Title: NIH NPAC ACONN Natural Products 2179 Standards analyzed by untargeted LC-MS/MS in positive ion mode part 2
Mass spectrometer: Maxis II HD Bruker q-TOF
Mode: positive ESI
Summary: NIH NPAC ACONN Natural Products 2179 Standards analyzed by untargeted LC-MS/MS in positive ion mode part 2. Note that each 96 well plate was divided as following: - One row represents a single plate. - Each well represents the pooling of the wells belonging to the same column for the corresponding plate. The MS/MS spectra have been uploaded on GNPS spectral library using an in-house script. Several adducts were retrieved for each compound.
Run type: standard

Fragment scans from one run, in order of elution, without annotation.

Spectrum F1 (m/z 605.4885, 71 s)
peak_list <- data.frame(mass = c(137.923, 152.946, 155.934, 170.959, 171.958, 173.942, 188.952, 188.969, 321.925, 324.778, 527.475, 536.477, 544.500, 545.432, 545.493, 545.990, 565.962, 566.341, 566.489, 575.498, 576.000, 576.483),
  rel = c(18, 82, 26, 100, 13, 9, 13, 20, 7, 6, 6, 7, 10, 16, 87, 15, 15, 9, 20, 9, 9, 6))

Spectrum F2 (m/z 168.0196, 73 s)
peak_list <- data.frame(mass = c(70.000, 90.005, 91.984, 92.001, 92.990, 96.025, 100.002, 101.004, 101.997, 102.971, 108.017, 109.006, 110.010, 111.006, 112.001, 117.025, 129.014, 133.997, 138.018, 138.993, 139.993, 156.031),
  rel = c(6, 9, 11, 6, 23, 11, 100, 34, 53, 12, 76, 27, 30, 21, 7, 6, 7, 6, 40, 9, 9, 8))

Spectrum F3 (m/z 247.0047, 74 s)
peak_list <- data.frame(mass = c(78.996, 90.903, 99.003, 108.912, 118.908, 125.001, 126.924, 140.995, 143.012, 143.984, 153.894, 159.007, 168.920, 168.992, 171.875, 171.905, 173.903, 185.005, 186.927, 187.000, 189.918, 204.936),
  rel = c(5, 13, 9, 7, 5, 16, 6, 15, 60, 41, 38, 100, 20, 39, 6, 43, 7, 5, 61, 53, 8, 8))

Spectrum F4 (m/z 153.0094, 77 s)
peak_list <- data.frame(mass = c(74.930, 78.996, 79.019, 88.981, 90.981, 97.007, 100.942, 101.015, 104.997, 108.974, 108.989, 109.011, 114.004, 115.011, 118.018, 123.008, 126.992, 138.999, 140.980, 141.015, 141.986, 150.951),
  rel = c(9, 19, 14, 10, 8, 100, 12, 33, 18, 9, 15, 8, 11, 10, 7, 27, 10, 10, 42, 30, 17, 14))

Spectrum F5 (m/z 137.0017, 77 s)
peak_list <- data.frame(mass = c(77.000, 77.987, 86.004, 86.992, 87.927, 87.997, 90.976, 91.055, 93.060, 93.110, 94.976, 95.009, 95.998, 97.006, 104.015, 107.003, 113.023, 114.030, 116.006, 116.998, 124.875, 125.011),
  rel = c(8, 8, 16, 85, 7, 6, 8, 5, 6, 7, 7, 100, 87, 8, 55, 5, 7, 7, 14, 6, 8, 7))

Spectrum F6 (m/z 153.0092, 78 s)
peak_list <- data.frame(mass = c(73.024, 78.997, 79.019, 88.990, 90.979, 92.047, 97.008, 101.013, 106.976, 109.009, 109.147, 110.018, 118.016, 122.968, 123.010, 123.923, 125.001, 138.998, 140.976, 141.024, 141.989, 150.966),
  rel = c(8, 100, 7, 18, 26, 12, 97, 43, 12, 42, 10, 35, 11, 7, 8, 8, 9, 9, 30, 7, 19, 8))

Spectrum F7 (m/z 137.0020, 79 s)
peak_list <- data.frame(mass = c(77.987, 78.994, 86.003, 86.993, 87.998, 90.946, 95.010, 95.999, 97.008, 99.004, 104.014, 104.969, 105.004, 107.001, 107.993, 108.958, 116.006, 116.911, 117.003, 125.009),
  rel = c(22, 6, 50, 100, 9, 5, 90, 96, 4, 3, 45, 7, 15, 7, 5, 3, 11, 5, 5, 8))

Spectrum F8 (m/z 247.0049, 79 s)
peak_list <- data.frame(mass = c(90.903, 101.005, 104.984, 108.916, 125.000, 140.999, 142.990, 143.011, 143.981, 153.896, 158.977, 159.007, 168.917, 168.991, 171.905, 185.005, 186.895, 186.928, 187.001, 188.920, 189.914, 204.938),
  rel = c(4, 4, 5, 3, 24, 17, 4, 63, 32, 25, 3, 100, 27, 42, 32, 4, 4, 45, 60, 3, 16, 8))

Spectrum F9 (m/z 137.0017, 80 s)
peak_list <- data.frame(mass = c(76.997, 78.993, 86.003, 86.976, 86.993, 90.952, 92.064, 94.917, 95.008, 95.998, 97.002, 100.000, 104.013, 109.988, 116.007, 118.946, 125.010, 133.936),
  rel = c(5, 11, 31, 8, 58, 6, 11, 5, 72, 100, 12, 6, 23, 10, 32, 3, 13, 2))

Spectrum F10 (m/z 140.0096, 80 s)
peak_list <- data.frame(mass = c(78.995, 79.014, 88.991, 97.008, 100.978, 108.968, 111.959, 115.014, 124.954),
  rel = c(22, 11, 22, 100, 7, 6, 8, 5, 5))

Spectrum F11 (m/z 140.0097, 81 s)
peak_list <- data.frame(mass = c(78.994, 88.992, 91.957, 97.008, 99.002, 104.954, 105.988, 115.019, 124.962, 124.984, 126.046, 127.986, 131.019, 132.977, 134.968),
  rel = c(30, 13, 11, 100, 30, 12, 6, 11, 11, 12, 18, 9, 10, 10, 23))

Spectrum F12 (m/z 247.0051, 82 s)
peak_list <- data.frame(mass = c(75.069, 90.902, 95.010, 108.914, 125.001, 125.974, 140.996, 143.010, 143.984, 153.896, 157.004, 158.979, 159.007, 168.918, 168.994, 171.904, 182.020, 186.926, 187.002, 188.014, 189.918, 204.938),
  rel = c(3, 25, 4, 4, 12, 16, 24, 8, 37, 13, 3, 4, 100, 31, 32, 39, 4, 30, 53, 3, 8, 7))

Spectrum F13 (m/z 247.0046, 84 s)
peak_list <- data.frame(mass = c(80.996, 90.901, 90.988, 97.006, 99.005, 108.913, 125.003, 125.971, 140.995, 143.011, 143.981, 153.894, 157.012, 159.009, 168.919, 168.992, 171.904, 177.021, 186.927, 187.003, 188.002, 189.916),
  rel = c(4, 5, 4, 7, 12, 6, 16, 5, 18, 38, 12, 10, 5, 100, 19, 36, 29, 4, 57, 51, 4, 9))

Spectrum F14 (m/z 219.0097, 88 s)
peak_list <- data.frame(mass = c(80.986, 97.003, 99.005, 101.992, 110.983, 119.933, 123.976, 125.973, 127.005, 134.954, 140.999, 141.991, 143.954, 143.983, 156.064, 158.958, 158.980, 159.008, 168.965, 219.012),
  rel = c(5, 4, 3, 3, 5, 3, 2, 7, 2, 3, 11, 7, 3, 39, 3, 10, 3, 100, 5, 22))

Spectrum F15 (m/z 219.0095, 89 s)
peak_list <- data.frame(mass = c(78.996, 79.021, 80.992, 88.994, 97.006, 99.004, 106.012, 108.012, 111.001, 115.000, 125.974, 134.957, 140.996, 141.988, 143.931, 143.985, 145.980, 152.968, 159.007, 170.969, 196.960, 219.009),
  rel = c(8, 10, 9, 5, 9, 14, 6, 5, 5, 5, 7, 12, 20, 5, 7, 52, 6, 10, 100, 5, 5, 28))

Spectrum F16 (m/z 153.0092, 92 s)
peak_list <- data.frame(mass = c(78.975, 78.997, 90.979, 91.003, 92.010, 97.008, 97.109, 100.004, 101.013, 104.997, 109.009, 110.020, 118.012, 122.971, 123.007, 127.003, 132.012, 140.981, 141.016, 141.987, 142.994, 143.977),
  rel = c(8, 14, 16, 7, 10, 100, 6, 10, 50, 23, 7, 14, 7, 8, 21, 7, 7, 44, 60, 15, 6, 8))

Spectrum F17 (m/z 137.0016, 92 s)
peak_list <- data.frame(mass = c(76.999, 77.990, 80.014, 86.004, 86.992, 87.924, 87.995, 88.077, 88.873, 90.005, 95.009, 95.996, 96.052, 97.005, 98.987, 99.005, 104.014, 105.013, 116.005, 116.994, 120.961, 125.012),
  rel = c(5, 14, 6, 4, 75, 11, 10, 4, 4, 8, 100, 38, 4, 12, 4, 7, 28, 5, 21, 3, 5, 9))

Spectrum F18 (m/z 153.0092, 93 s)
peak_list <- data.frame(mass = c(78.996, 88.995, 90.938, 97.007, 101.014, 104.998, 108.989, 109.011, 110.022, 114.006, 114.994, 116.998, 118.018, 122.948, 123.010, 125.994, 132.020, 139.005, 140.974, 141.016, 150.943, 150.958),
  rel = c(52, 5, 5, 100, 10, 11, 16, 11, 21, 6, 7, 6, 21, 5, 11, 5, 7, 12, 20, 13, 6, 8))

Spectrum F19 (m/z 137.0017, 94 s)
peak_list <- data.frame(mass = c(76.992, 77.986, 80.037, 86.005, 86.992, 87.037, 88.000, 95.009, 95.998, 99.005, 103.984, 104.016, 106.990, 108.956, 108.979, 116.006, 118.002, 118.950, 125.011, 126.002),
  rel = c(16, 25, 4, 25, 100, 2, 4, 64, 89, 6, 4, 25, 8, 3, 4, 14, 5, 4, 14, 8))

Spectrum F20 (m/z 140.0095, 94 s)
peak_list <- data.frame(mass = c(78.997, 80.992, 97.008, 99.004, 101.994, 102.996, 116.963, 117.017, 118.016, 120.982, 124.965, 125.968),
  rel = c(34, 8, 100, 18, 11, 11, 7, 25, 10, 8, 22, 8))

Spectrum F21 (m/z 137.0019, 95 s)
peak_list <- data.frame(mass = c(77.988, 78.013, 85.985, 86.003, 86.094, 86.993, 87.998, 92.949, 95.009, 95.998, 97.003, 100.003, 102.952, 104.013, 105.062, 107.003, 108.996, 116.004, 117.000, 118.093, 125.008, 126.930),
  rel = c(17, 9, 5, 22, 7, 82, 11, 6, 100, 55, 23, 7, 3, 50, 5, 4, 4, 15, 5, 8, 4, 5))

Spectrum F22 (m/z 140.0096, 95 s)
peak_list <- data.frame(mass = c(78.999, 80.992, 87.957, 97.007, 98.979, 99.004, 106.962, 117.012, 118.016, 119.015, 120.980, 124.965, 125.974, 135.953, 137.024),
  rel = c(51, 26, 41, 96, 26, 100, 39, 35, 30, 94, 20, 46, 33, 17, 18))

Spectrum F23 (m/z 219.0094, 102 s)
peak_list <- data.frame(mass = c(70.959, 98.864, 99.006, 106.030, 117.013, 122.984, 125.968, 134.959, 138.842, 140.996, 141.104, 141.999, 143.935, 143.984, 157.013, 159.007, 160.011, 161.010, 163.993, 178.065, 182.029, 201.002),
  rel = c(4, 4, 11, 2, 3, 6, 2, 14, 3, 38, 4, 2, 6, 28, 8, 100, 4, 2, 5, 3, 3, 4))

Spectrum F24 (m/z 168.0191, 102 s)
peak_list <- data.frame(mass = c(87.017, 88.009, 100.002, 101.004, 101.058, 101.997, 102.105, 102.992, 108.018, 109.005, 110.000, 111.003, 116.996, 117.024, 121.990, 131.007, 134.956, 138.019, 138.991, 150.056, 152.994, 156.958),
  rel = c(13, 6, 100, 43, 8, 94, 8, 9, 58, 25, 9, 15, 6, 13, 9, 11, 10, 34, 29, 14, 7, 6))

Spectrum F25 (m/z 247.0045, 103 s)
peak_list <- data.frame(mass = c(90.903, 97.006, 108.913, 118.912, 125.002, 125.973, 140.995, 143.012, 143.983, 153.896, 159.007, 168.917, 168.993, 171.906, 185.008, 186.929, 186.977, 187.002, 189.915, 192.965, 204.938, 217.031),
  rel = c(18, 6, 8, 8, 10, 12, 27, 46, 43, 28, 100, 40, 30, 48, 5, 49, 6, 82, 14, 4, 4, 4))

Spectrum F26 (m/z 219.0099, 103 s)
peak_list <- data.frame(mass = c(78.999, 97.005, 98.948, 107.011, 110.989, 117.015, 122.987, 125.966, 140.995, 143.930, 143.984, 145.927, 145.978, 157.011, 159.007, 161.987, 163.990, 189.000, 194.993, 200.999, 203.947, 219.011),
  rel = c(4, 5, 3, 5, 3, 2, 9, 8, 15, 18, 51, 3, 4, 3, 100, 3, 4, 2, 2, 3, 3, 11))

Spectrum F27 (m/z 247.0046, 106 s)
peak_list <- data.frame(mass = c(90.901, 99.002, 108.914, 118.911, 124.999, 125.971, 126.922, 140.996, 143.012, 143.984, 153.893, 159.008, 160.010, 166.996, 168.918, 168.990, 171.903, 186.928, 187.003, 189.920, 204.939, 224.057),
  rel = c(10, 6, 13, 8, 17, 6, 6, 34, 45, 30, 28, 100, 9, 9, 34, 23, 52, 60, 58, 14, 8, 5))

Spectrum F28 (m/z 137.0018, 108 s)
peak_list <- data.frame(mass = c(72.987, 74.013, 76.996, 77.987, 78.994, 86.002, 86.992, 87.930, 87.999, 95.010, 95.998, 97.004, 100.989, 102.001, 102.950, 104.014, 105.008, 116.007, 116.998, 118.016, 118.988, 119.997),
  rel = c(8, 4, 5, 25, 9, 14, 59, 9, 5, 100, 55, 14, 9, 5, 4, 34, 9, 8, 19, 6, 4, 6))

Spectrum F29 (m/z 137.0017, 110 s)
peak_list <- data.frame(mass = c(77.989, 78.014, 78.995, 79.022, 85.000, 86.003, 86.993, 87.018, 87.932, 95.009, 95.999, 97.007, 99.003, 100.937, 102.949, 104.014, 109.988, 116.006, 116.998, 118.000, 125.012),
  rel = c(15, 5, 10, 9, 4, 39, 63, 5, 3, 65, 100, 6, 5, 4, 3, 19, 4, 17, 2, 4, 4))

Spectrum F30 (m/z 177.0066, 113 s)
peak_list <- data.frame(mass = c(76.998, 86.003, 86.994, 87.994, 91.058, 94.975, 95.009, 96.006, 97.004, 98.999, 104.014, 105.012, 106.010, 108.998, 110.987, 116.007, 117.002, 117.999, 125.012, 126.007, 146.008, 147.005),
  rel = c(3, 34, 13, 7, 4, 2, 100, 41, 7, 4, 46, 15, 3, 8, 4, 23, 13, 9, 13, 6, 6, 7))

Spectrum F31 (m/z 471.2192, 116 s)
peak_list <- data.frame(mass = c(81.017, 99.914, 105.071, 122.962, 141.129, 159.009, 166.158, 168.073, 177.036, 187.011, 190.134, 203.052, 203.143, 217.068, 274.057, 289.039, 290.147, 291.155, 309.107, 328.145, 417.144, 471.221),
  rel = c(2, 1, 3, 1, 3, 2, 1, 3, 1, 1, 1, 8, 2, 1, 1, 1, 2, 9, 2, 1, 1, 100))

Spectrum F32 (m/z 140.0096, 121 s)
peak_list <- data.frame(mass = c(78.965, 78.995, 79.982, 80.990, 88.000, 88.962, 90.989, 93.976, 94.974, 97.008, 98.988, 99.004, 106.952, 107.962, 108.972, 110.006, 117.013, 118.980, 120.989, 124.964, 125.002, 126.981),
  rel = c(7, 43, 9, 26, 10, 8, 7, 11, 6, 100, 8, 26, 9, 8, 16, 8, 5, 23, 7, 24, 6, 6))

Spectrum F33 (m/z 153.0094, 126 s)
peak_list <- data.frame(mass = c(72.937, 78.997, 79.022, 87.908, 88.991, 90.981, 97.007, 101.013, 104.998, 106.001, 108.987, 109.058, 110.017, 114.004, 118.017, 123.009, 132.013, 137.018, 139.001, 141.015, 141.987, 150.967),
  rel = c(12, 34, 8, 5, 7, 8, 100, 17, 16, 9, 12, 7, 20, 7, 22, 34, 9, 7, 25, 27, 26, 7))

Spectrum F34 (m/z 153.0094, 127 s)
peak_list <- data.frame(mass = c(78.995, 90.978, 97.008, 99.013, 101.012, 104.995, 106.971, 108.991, 109.011, 110.020, 111.994, 118.015, 120.015, 120.969, 121.998, 123.007, 123.046, 127.000, 139.002, 140.981, 141.017, 141.984),
  rel = c(50, 10, 100, 11, 14, 11, 18, 14, 19, 15, 5, 12, 7, 5, 4, 33, 7, 6, 4, 34, 40, 19))

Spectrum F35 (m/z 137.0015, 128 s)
peak_list <- data.frame(mass = c(73.979, 77.988, 78.977, 86.003, 86.992, 87.929, 87.998, 94.040, 95.009, 95.999, 97.004, 100.947, 102.953, 104.014, 104.999, 107.990, 108.009, 116.005, 116.992, 120.962, 125.010, 129.003),
  rel = c(6, 36, 6, 29, 77, 5, 3, 3, 95, 100, 4, 3, 5, 48, 4, 10, 3, 8, 4, 3, 10, 3))

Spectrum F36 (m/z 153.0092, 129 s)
peak_list <- data.frame(mass = c(78.995, 79.021, 88.992, 97.008, 101.015, 104.957, 104.993, 106.973, 108.991, 109.011, 110.017, 114.941, 115.018, 118.018, 122.969, 123.008, 123.977, 138.950, 139.000, 140.980, 141.011, 141.987),
  rel = c(34, 7, 13, 100, 7, 10, 7, 12, 18, 16, 8, 3, 11, 10, 5, 6, 7, 5, 14, 27, 11, 20))

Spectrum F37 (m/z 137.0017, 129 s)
peak_list <- data.frame(mass = c(73.981, 76.999, 77.036, 77.987, 78.997, 86.001, 86.993, 87.933, 87.999, 90.079, 95.008, 95.866, 95.998, 97.002, 98.002, 104.015, 105.009, 113.005, 116.006, 120.001, 120.963, 125.010),
  rel = c(4, 3, 3, 33, 3, 20, 70, 4, 12, 3, 84, 4, 100, 12, 3, 40, 15, 5, 15, 3, 3, 9))

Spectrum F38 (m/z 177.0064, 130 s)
peak_list <- data.frame(mass = c(76.997, 77.988, 78.990, 86.003, 86.993, 87.994, 91.055, 95.009, 96.006, 97.003, 104.014, 105.011, 108.993, 116.005, 117.004, 118.000, 125.010, 126.008, 138.995, 146.006, 147.005, 174.990),
  rel = c(4, 4, 7, 24, 21, 6, 5, 100, 32, 9, 62, 7, 3, 16, 13, 5, 8, 3, 3, 7, 15, 4))

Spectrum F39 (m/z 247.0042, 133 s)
peak_list <- data.frame(mass = c(79.022, 90.904, 108.914, 109.979, 125.002, 125.969, 126.925, 140.995, 143.012, 143.984, 144.015, 153.894, 159.007, 166.998, 168.918, 168.993, 171.906, 171.979, 186.929, 187.002, 189.916, 204.940),
  rel = c(6, 14, 7, 16, 26, 8, 10, 17, 41, 37, 4, 42, 100, 6, 32, 51, 48, 9, 77, 48, 15, 5))

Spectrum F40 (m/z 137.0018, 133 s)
peak_list <- data.frame(mass = c(76.997, 77.987, 86.003, 86.993, 87.928, 90.001, 91.117, 93.997, 94.988, 95.009, 96.000, 97.003, 99.004, 102.954, 104.015, 107.005, 108.011, 116.007, 116.990, 118.949, 121.912, 125.008),
  rel = c(17, 31, 35, 76, 10, 4, 5, 4, 4, 100, 83, 15, 4, 8, 60, 4, 6, 28, 3, 4, 3, 10))

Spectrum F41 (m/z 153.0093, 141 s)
peak_list <- data.frame(mass = c(78.997, 79.021, 88.990, 96.979, 97.007, 100.994, 101.012, 104.996, 108.994, 109.012, 110.016, 118.017, 123.009, 123.983, 125.001, 132.012, 136.969, 137.018, 139.004, 140.980, 141.014, 141.990),
  rel = c(37, 21, 7, 6, 100, 6, 17, 18, 32, 20, 11, 22, 38, 12, 7, 6, 7, 8, 11, 51, 14, 10))

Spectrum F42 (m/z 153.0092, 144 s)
peak_list <- data.frame(mass = c(72.935, 74.932, 78.997, 79.018, 88.994, 97.007, 101.012, 104.993, 105.996, 107.914, 109.011, 110.018, 114.008, 118.013, 122.973, 123.007, 126.998, 138.999, 140.986, 141.015, 141.983, 142.991),
  rel = c(7, 11, 34, 12, 7, 100, 33, 17, 5, 7, 19, 16, 5, 5, 10, 26, 6, 17, 14, 22, 29, 6))

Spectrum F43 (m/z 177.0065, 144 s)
peak_list <- data.frame(mass = c(76.997, 77.989, 79.020, 86.003, 86.993, 87.996, 90.983, 95.009, 96.007, 97.004, 104.015, 105.013, 106.999, 108.994, 109.992, 116.005, 117.004, 118.000, 125.011, 126.009, 146.006, 147.006),
  rel = c(7, 5, 3, 33, 14, 7, 3, 100, 24, 8, 60, 17, 3, 6, 6, 32, 11, 10, 9, 9, 4, 13))

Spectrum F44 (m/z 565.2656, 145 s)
peak_list <- data.frame(mass = c(103.055, 105.070, 106.002, 106.064, 107.087, 131.052, 154.984, 156.032, 165.066, 166.087, 192.103, 234.103, 251.139, 252.096, 283.127, 285.070, 338.168, 409.151, 426.073, 428.176, 512.217, 513.207),
  rel = c(23, 19, 17, 63, 15, 50, 13, 15, 20, 100, 20, 15, 58, 21, 14, 15, 15, 20, 14, 24, 20, 33))

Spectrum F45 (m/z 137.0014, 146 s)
peak_list <- data.frame(mass = c(69.988, 76.996, 77.987, 79.020, 86.003, 86.992, 87.991, 92.985, 94.921, 95.009, 95.999, 97.003, 99.005, 102.950, 103.986, 104.013, 104.953, 116.005, 117.999, 119.000, 120.969, 125.011),
  rel = c(3, 8, 32, 3, 36, 87, 3, 6, 3, 100, 82, 17, 12, 4, 5, 58, 3, 17, 6, 3, 5, 9))

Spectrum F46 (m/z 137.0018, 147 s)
peak_list <- data.frame(mass = c(71.008, 76.994, 77.987, 78.011, 79.022, 85.034, 86.003, 86.972, 86.993, 94.043, 95.009, 95.999, 97.002, 99.011, 104.014, 104.853, 112.981, 116.004, 116.993, 118.993, 125.010, 133.988),
  rel = c(4, 5, 47, 5, 3, 3, 23, 3, 67, 3, 100, 64, 14, 6, 25, 3, 4, 26, 6, 3, 14, 3))

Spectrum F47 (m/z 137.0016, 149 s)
peak_list <- data.frame(mass = c(70.957, 73.971, 74.013, 74.972, 77.987, 86.004, 86.993, 87.099, 87.929, 87.994, 94.989, 95.009, 95.998, 97.003, 100.982, 102.955, 104.015, 107.989, 108.979, 116.006, 120.963, 125.011),
  rel = c(3, 3, 4, 4, 26, 35, 64, 3, 3, 14, 3, 100, 83, 14, 4, 5, 41, 5, 3, 15, 3, 17))

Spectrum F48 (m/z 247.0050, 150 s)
peak_list <- data.frame(mass = c(78.997, 90.903, 99.001, 109.979, 125.000, 125.972, 140.996, 141.930, 142.976, 143.012, 143.985, 153.893, 153.971, 159.006, 168.919, 168.990, 171.905, 171.976, 186.929, 187.001, 188.010, 189.913),
  rel = c(3, 15, 7, 6, 20, 4, 18, 3, 6, 47, 26, 24, 3, 100, 25, 30, 45, 6, 57, 60, 3, 13))

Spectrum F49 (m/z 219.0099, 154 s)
peak_list <- data.frame(mass = c(80.994, 97.000, 98.994, 109.025, 122.984, 124.965, 125.974, 129.009, 131.080, 133.063, 140.994, 143.930, 143.984, 144.957, 145.102, 145.976, 152.965, 157.013, 158.953, 159.007, 202.163, 219.009),
  rel = c(7, 4, 6, 6, 5, 5, 10, 7, 6, 5, 14, 25, 81, 6, 5, 11, 8, 6, 20, 100, 5, 9))

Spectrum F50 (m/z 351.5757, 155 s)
peak_list <- data.frame(mass = c(80.047, 116.908, 131.048, 135.930, 151.047, 168.967, 177.070, 178.046, 185.965, 207.057, 208.058, 212.900, 213.948, 217.058, 221.024, 224.052, 271.045, 275.051, 278.047, 297.767, 322.074, 323.077),
  rel = c(20, 22, 100, 30, 14, 28, 14, 13, 27, 14, 14, 16, 16, 20, 13, 12, 15, 18, 20, 13, 32, 14))

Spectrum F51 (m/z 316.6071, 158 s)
peak_list <- data.frame(mass = c(94.029, 103.054, 130.066, 131.049, 140.997, 149.002, 149.025, 164.055, 167.012, 170.017, 185.024, 199.043, 203.036, 207.044, 217.050, 225.055, 243.068, 244.082, 260.056, 287.108, 291.076, 309.089),
  rel = c(51, 91, 23, 68, 17, 33, 28, 15, 52, 16, 100, 22, 49, 17, 32, 29, 28, 18, 19, 20, 23, 80))

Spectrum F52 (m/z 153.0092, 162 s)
peak_list <- data.frame(mass = c(78.996, 79.019, 88.984, 90.979, 92.009, 97.006, 101.016, 104.997, 106.980, 108.989, 110.017, 120.022, 122.967, 123.008, 131.015, 134.923, 138.978, 139.004, 140.982, 141.015, 141.989, 142.993),
  rel = c(64, 20, 7, 19, 8, 100, 23, 12, 8, 16, 34, 16, 17, 28, 8, 8, 7, 18, 19, 28, 10, 7))

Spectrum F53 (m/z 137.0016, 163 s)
peak_list <- data.frame(mass = c(76.998, 77.986, 78.902, 82.039, 85.976, 86.002, 86.993, 87.929, 95.010, 95.998, 97.008, 97.999, 102.952, 103.990, 104.014, 105.006, 108.010, 108.978, 116.006, 116.994, 125.014, 134.981),
  rel = c(3, 32, 3, 3, 4, 19, 100, 3, 72, 73, 6, 7, 8, 5, 46, 6, 3, 3, 17, 3, 5, 3))

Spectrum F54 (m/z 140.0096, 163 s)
peak_list <- data.frame(mass = c(76.961, 78.982, 78.997, 80.992, 81.017, 88.988, 90.988, 97.005, 99.004, 101.996, 108.991, 110.009, 110.983, 116.969, 117.013, 118.996, 120.019, 122.019, 123.978, 124.964, 129.969, 133.010),
  rel = c(10, 8, 7, 12, 8, 15, 10, 55, 100, 11, 14, 12, 12, 18, 19, 9, 10, 9, 6, 60, 7, 12))

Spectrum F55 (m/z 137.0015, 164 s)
peak_list <- data.frame(mass = c(71.008, 73.977, 74.976, 77.987, 78.885, 86.003, 86.992, 87.078, 87.928, 87.992, 89.926, 95.010, 95.105, 95.975, 95.999, 96.031, 96.998, 99.002, 104.014, 108.018, 116.008, 125.018),
  rel = c(3, 4, 3, 26, 3, 24, 65, 3, 4, 9, 3, 100, 4, 3, 40, 4, 4, 3, 49, 3, 11, 5))

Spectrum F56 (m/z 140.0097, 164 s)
peak_list <- data.frame(mass = c(78.997, 80.991, 85.962, 93.977, 97.008, 99.004, 108.990, 109.977, 117.017, 118.995, 122.968, 122.991, 124.998, 125.974, 126.977),
  rel = c(33, 23, 15, 15, 100, 64, 8, 10, 17, 12, 8, 16, 7, 15, 17))

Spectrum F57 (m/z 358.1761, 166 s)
peak_list <- data.frame(mass = c(99.054, 113.020, 123.126, 125.043, 127.049, 128.057, 129.075, 132.049, 145.025, 146.045, 166.914, 169.034, 169.064, 170.058, 173.100, 174.056, 198.129, 216.109, 219.181, 259.103, 293.093, 298.078),
  rel = c(38, 10, 8, 7, 26, 20, 11, 14, 9, 16, 9, 12, 100, 17, 8, 9, 13, 9, 14, 9, 8, 9))

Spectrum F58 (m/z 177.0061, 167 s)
peak_list <- data.frame(mass = c(76.999, 77.993, 86.003, 86.996, 87.996, 95.008, 96.006, 97.004, 102.954, 104.014, 105.013, 108.002, 108.993, 116.007, 117.004, 118.000, 118.949, 125.013, 126.010, 127.012, 146.011, 147.005),
  rel = c(11, 4, 29, 20, 5, 100, 25, 18, 3, 32, 15, 4, 5, 22, 20, 14, 3, 17, 11, 3, 4, 10))

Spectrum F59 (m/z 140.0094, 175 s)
peak_list <- data.frame(mass = c(78.997, 80.965, 80.993, 89.012, 90.975, 96.983, 97.006, 98.007, 99.003, 105.966, 106.955, 107.945, 109.015, 110.009, 113.016, 119.015, 123.968, 124.967, 125.000, 125.974, 127.950, 131.995),
  rel = c(61, 18, 55, 15, 15, 15, 41, 15, 100, 14, 19, 12, 29, 17, 21, 48, 15, 44, 15, 47, 27, 17))

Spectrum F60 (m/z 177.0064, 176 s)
peak_list <- data.frame(mass = c(77.986, 86.003, 86.993, 87.997, 91.056, 95.009, 96.005, 97.000, 104.014, 105.014, 107.000, 107.996, 108.996, 109.988, 116.005, 117.004, 118.000, 125.011, 126.006, 138.996, 146.009, 147.006),
  rel = c(5, 35, 18, 8, 4, 100, 34, 7, 48, 9, 5, 4, 7, 7, 22, 24, 8, 11, 6, 4, 5, 14))
